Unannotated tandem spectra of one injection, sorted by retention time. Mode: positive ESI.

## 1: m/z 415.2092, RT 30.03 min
peaks:
  91.061: 33
  119.037: 999
  126.993: 69
  132.980: 53
  171.085: 420
  172.067: 49
  247.127: 29
  259.041: 21
  270.241: 773
  271.221: 204
  277.038: 76
  279.043: 34
  295.059: 265
  359.174: 22
  397.291: 67

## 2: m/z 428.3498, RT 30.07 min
peaks:
  123.023: 32
  141.047: 25
  166.054: 29
  203.155: 31
  221.251: 33
  233.152: 60
  234.190: 28
  243.169: 89
  270.236: 134
  274.216: 25
  285.155: 45
  288.236: 999
  299.152: 344
  309.223: 215
  311.266: 523
  312.332: 29
  316.287: 188
  318.843: 245
  328.160: 47
  340.968: 541
  344.247: 30
  355.211: 573
  358.404: 32
  359.148: 28
  368.311: 31
  371.244: 56
  372.206: 274
  373.230: 149
  382.422: 97
  384.359: 28
  392.397: 31
  393.227: 35
  400.289: 98
  409.436: 38
  410.342: 687
  411.327: 516

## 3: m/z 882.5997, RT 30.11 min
peaks:
  184.049: 110
  282.991: 173
  287.112: 41
  506.938: 41
  522.515: 62
  544.361: 56
  577.571: 65
  600.489: 80
  601.628: 40
  605.522: 43
  609.468: 39
  621.561: 191
  622.480: 761
  623.567: 173
  626.628: 41
  627.543: 53
  637.558: 42
  642.465: 48
  654.630: 44
  664.548: 39
  673.675: 41
  683.533: 89
  697.597: 162
  751.589: 52
  784.594: 88
  795.638: 260
  822.162: 48
  824.705: 108
  825.975: 59
  826.606: 55
  836.541: 99
  846.585: 89
  858.469: 41
  864.539: 999
  865.386: 210
  873.441: 42

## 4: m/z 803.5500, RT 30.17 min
peaks:
  184.015: 223
  184.987: 43
  203.111: 41
  204.080: 34
  219.117: 707
  220.106: 552
  221.092: 165
  293.357: 21
  339.294: 130
  385.232: 58
  524.543: 28
  561.400: 30
  603.753: 159
  604.567: 999
  605.527: 41
  617.536: 40
  618.549: 330
  649.606: 76
  662.572: 44
  674.516: 20
  705.604: 25
  729.302: 56
  730.485: 91
  743.647: 37
  767.649: 44
  785.627: 934
  786.542: 451
  795.090: 20

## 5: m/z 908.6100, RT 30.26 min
peaks:
  283.033: 109
  412.438: 36
  528.738: 31
  539.320: 40
  576.446: 41
  591.201: 52
  610.477: 31
  625.438: 47
  626.404: 79
  629.282: 34
  647.726: 159
  648.601: 999
  649.516: 73
  650.543: 161
  666.533: 53
  668.562: 33
  682.445: 29
  712.596: 29
  748.619: 32
  752.522: 38
  771.634: 37
  782.557: 51
  792.891: 41
  810.728: 40
  817.462: 34
  829.832: 51
  836.429: 36
  839.142: 60
  848.675: 40
  852.375: 37
  861.699: 32
  865.607: 45
  872.501: 49
  879.720: 52
  890.592: 312
  891.690: 146

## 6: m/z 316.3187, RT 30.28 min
peaks:
  106.052: 282
  188.156: 39
  256.200: 65
  259.120: 43
  260.096: 125
  270.214: 999
  274.309: 43
  284.340: 100
  285.245: 69
  287.240: 139
  288.269: 97
  297.327: 176
  298.251: 619
  299.210: 62

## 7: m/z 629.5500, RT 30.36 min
peaks:
  163.085: 28
  175.105: 22
  203.120: 27
  267.208: 42
  269.197: 25
  271.198: 91
  289.209: 58
  327.276: 23
  341.304: 999
  342.280: 391
  343.274: 202
  345.250: 207
  395.279: 22
  555.494: 29
  573.409: 35
  611.397: 39

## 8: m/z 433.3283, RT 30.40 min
peaks:
  85.116: 253
  99.061: 134
  127.078: 491
  141.101: 668
  148.965: 73
  166.989: 22
  208.986: 30
  211.057: 32
  275.097: 846
  283.237: 23
  289.100: 999
  293.149: 187
  307.222: 239
  311.361: 21
  312.292: 36
  313.373: 46
  318.966: 45
  320.924: 347
  322.907: 302
  351.210: 20
  363.146: 109
  367.456: 32
  373.079: 21
  375.323: 23
  377.172: 315
  387.018: 106
  388.072: 24
  391.313: 27
  397.358: 127
  398.232: 28
  405.325: 40
  415.350: 405
  416.214: 128
  424.102: 21

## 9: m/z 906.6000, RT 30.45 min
peaks:
  184.036: 119
  282.941: 140
  399.215: 61
  475.484: 78
  525.194: 74
  537.223: 65
  557.337: 75
  568.480: 88
  604.620: 72
  607.767: 68
  609.352: 108
  645.592: 110
  646.518: 849
  647.278: 62
  648.539: 70
  650.603: 87
  675.129: 115
  710.427: 86
  745.473: 136
  746.543: 75
  776.775: 80
  777.559: 111
  786.677: 63
  805.503: 80
  808.960: 88
  810.635: 62
  819.767: 85
  821.609: 194
  825.564: 100
  846.600: 74
  864.677: 86
  871.581: 95
  877.540: 64
  888.652: 999
  889.633: 250
  894.843: 171

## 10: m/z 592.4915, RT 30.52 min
peaks:
  265.137: 50
  298.265: 999
  299.222: 90
  321.180: 199
  536.372: 33
  574.482: 426
  575.351: 118

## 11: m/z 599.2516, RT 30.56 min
peaks:
  203.148: 23
  225.152: 295
  269.207: 37
  313.236: 530
  339.964: 152
  543.407: 60
  582.130: 999

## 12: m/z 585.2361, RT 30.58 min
peaks:
  211.119: 254
  269.301: 44
  270.251: 21
  279.265: 23
  297.128: 61
  298.235: 85
  299.260: 41
  325.311: 26
  339.980: 169
  374.355: 29
  473.329: 36
  511.378: 23
  528.425: 31
  529.312: 263
  549.479: 27
  566.416: 113
  567.625: 391
  568.253: 999

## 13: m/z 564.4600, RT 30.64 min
peaks:
  221.054: 16
  254.269: 22
  265.083: 82
  270.231: 799
  271.183: 23
  316.295: 28
  321.171: 40
  332.277: 26
  423.354: 19
  458.247: 35
  508.394: 528
  509.359: 28
  528.313: 235
  529.271: 19
  546.433: 229
  547.368: 45
  564.467: 999

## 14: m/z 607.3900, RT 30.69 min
peaks:
  495.284: 101
  551.331: 999
  552.086: 41

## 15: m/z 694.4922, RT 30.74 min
peaks:
  184.019: 167
  185.024: 22
  311.354: 20
  319.246: 42
  337.333: 123
  514.504: 43
  581.403: 20
  582.421: 31
  607.383: 999
  637.560: 40
  638.365: 235
  676.463: 172
  677.448: 60
  685.114: 22

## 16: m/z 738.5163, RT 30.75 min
peaks:
  116.946: 22
  132.137: 919
  145.831: 23
  155.009: 55
  184.072: 999
  185.077: 132
  186.076: 55
  197.101: 25
  203.081: 26
  278.072: 27
  359.123: 30
  453.378: 28
  592.880: 26
  595.007: 30

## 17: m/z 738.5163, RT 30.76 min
peaks:
  184.005: 496
  185.061: 72
  218.114: 32
  263.242: 68
  265.192: 83
  266.219: 32
  283.269: 34
  301.213: 31
  303.330: 69
  361.273: 84
  364.212: 315
  375.204: 999
  378.332: 165
  472.299: 31
  475.388: 81
  476.370: 42
  486.385: 39
  498.364: 70
  553.471: 38
  596.595: 42
  597.492: 614
  601.692: 43
  603.520: 151
  640.593: 78
  650.659: 39
  679.472: 38
  681.695: 34
  682.523: 103
  692.561: 50
  694.440: 41
  702.859: 44
  703.576: 66
  708.766: 34
  720.510: 911
  721.480: 285
  729.913: 47

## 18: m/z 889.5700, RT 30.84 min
peaks:
  270.305: 30
  282.943: 281
  283.995: 55
  284.983: 64
  341.248: 28
  343.334: 36
  345.325: 47
  505.294: 292
  506.271: 29
  565.460: 23
  583.395: 28
  590.636: 30
  605.354: 52
  606.538: 70
  607.643: 104
  608.601: 23
  627.579: 121
  628.530: 213
  629.557: 999
  630.420: 30
  647.727: 25
  704.654: 77
  774.496: 27
  788.521: 22
  830.694: 34
  833.251: 20
  843.557: 32
  845.683: 36
  860.673: 44
  871.679: 362
  872.575: 353
  873.625: 23
  881.283: 52

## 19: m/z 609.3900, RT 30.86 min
peaks:
  298.266: 117
  299.254: 43
  496.285: 39
  497.276: 85
  552.364: 225
  553.335: 999
  554.058: 40
  590.503: 27
  591.521: 35

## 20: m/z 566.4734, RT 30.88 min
peaks:
  270.240: 14
  271.217: 10
  272.281: 7
  295.142: 33
  298.258: 255
  299.233: 11
  316.301: 53
  342.273: 8
  356.214: 22
  440.376: 10
  492.337: 6
  509.405: 7
  510.356: 32
  511.290: 13
  528.387: 13
  530.373: 19
  531.433: 7
  548.478: 302
  549.457: 67
  566.477: 999

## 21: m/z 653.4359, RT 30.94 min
peaks:
  143.072: 32
  145.026: 39
  157.049: 34
  159.097: 49
  169.019: 49
  171.064: 49
  173.142: 35
  183.045: 31
  185.040: 38
  199.055: 81
  201.102: 41
  213.093: 35
  229.053: 51
  239.149: 35
  251.095: 61
  259.022: 86
  267.247: 55
  277.048: 55
  295.176: 53
  313.205: 43
  341.259: 277
  342.307: 66
  365.286: 63
  367.351: 76
  369.232: 150
  383.331: 49
  397.158: 29
  515.309: 298
  517.342: 214
  533.325: 686
  541.269: 39
  596.550: 28
  597.335: 370
  625.323: 40
  635.405: 999
  636.489: 40

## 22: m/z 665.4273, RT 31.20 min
peaks:
  443.282: 39
  499.341: 28
  553.354: 40
  591.414: 111
  609.369: 475
  610.030: 23
  647.457: 999
  648.189: 52

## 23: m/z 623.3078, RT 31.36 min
peaks:
  249.181: 29
  267.194: 505
  321.978: 257
  356.968: 27
  511.235: 89
  567.315: 999
  606.174: 925

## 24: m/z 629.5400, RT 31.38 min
peaks:
  163.167: 23
  175.070: 20
  203.113: 30
  267.216: 41
  269.181: 27
  270.203: 31
  271.200: 89
  289.210: 54
  327.242: 24
  341.279: 999
  342.282: 500
  343.276: 199
  345.248: 190
  555.508: 32
  573.477: 24
  611.524: 45

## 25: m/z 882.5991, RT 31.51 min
peaks:
  184.046: 96
  283.007: 150
  286.977: 59
  415.247: 46
  482.500: 45
  522.397: 40
  557.529: 40
  600.512: 62
  621.570: 90
  622.511: 999
  623.581: 206
  627.625: 85
  664.449: 40
  669.667: 40
  683.598: 144
  697.468: 132
  701.476: 50
  723.535: 47
  737.321: 50
  742.679: 44
  777.361: 60
  781.492: 73
  789.408: 39
  795.539: 399
  796.581: 66
  800.379: 46
  808.353: 73
  819.461: 52
  823.585: 92
  836.526: 80
  838.659: 42
  840.313: 56
  846.706: 44
  847.638: 71
  864.538: 878
  865.593: 146

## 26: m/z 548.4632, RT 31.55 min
peaks:
  219.124: 81
  270.238: 396
  305.177: 50
  376.370: 46
  394.390: 294
  492.400: 48
  505.276: 31
  530.412: 999
  531.443: 69
  548.460: 535

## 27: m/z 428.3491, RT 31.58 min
peaks:
  243.048: 184
  270.296: 53
  288.234: 206
  298.241: 197
  299.098: 999
  311.319: 46
  318.848: 32
  340.992: 55
  353.215: 41
  355.233: 956
  372.253: 20
  409.728: 45
  410.485: 157
  411.260: 246

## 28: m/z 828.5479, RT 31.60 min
peaks:
  184.000: 481
  627.558: 54
  628.630: 102
  629.562: 999
  643.581: 191
  727.603: 24
  741.485: 21
  810.611: 129

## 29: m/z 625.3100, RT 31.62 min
peaks:
  267.214: 206
  268.222: 65
  269.217: 88
  321.940: 44
  323.018: 27
  323.972: 86
  339.282: 455
  341.298: 261
  512.299: 53
  513.351: 93
  533.391: 29
  567.367: 45
  568.342: 351
  569.352: 999
  606.744: 49
  607.683: 208
  608.318: 495

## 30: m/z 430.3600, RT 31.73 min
peaks:
  243.011: 22
  244.057: 45
  245.060: 35
  289.253: 32
  298.260: 69
  299.082: 62
  300.124: 230
  301.101: 234
  311.262: 999
  312.239: 25
  318.822: 69
  320.867: 122
  328.304: 23
  340.987: 37
  341.958: 89
  343.056: 28
  356.365: 264
  357.179: 412
  374.218: 44
  394.337: 26
  411.217: 32
  412.329: 236
  413.213: 221

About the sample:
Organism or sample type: Homo sapiens
Acquired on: LTQ Orbitrap Velos
Preparation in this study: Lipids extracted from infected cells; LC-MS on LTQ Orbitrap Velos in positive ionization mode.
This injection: treatment: icSARS-CoV infection; material: cells; method: lipidomics, positive ionization, LTQ Orbitrap Velos; dose: MOI 5; strain: 2B4; time: 12 h post-infection
Dataset: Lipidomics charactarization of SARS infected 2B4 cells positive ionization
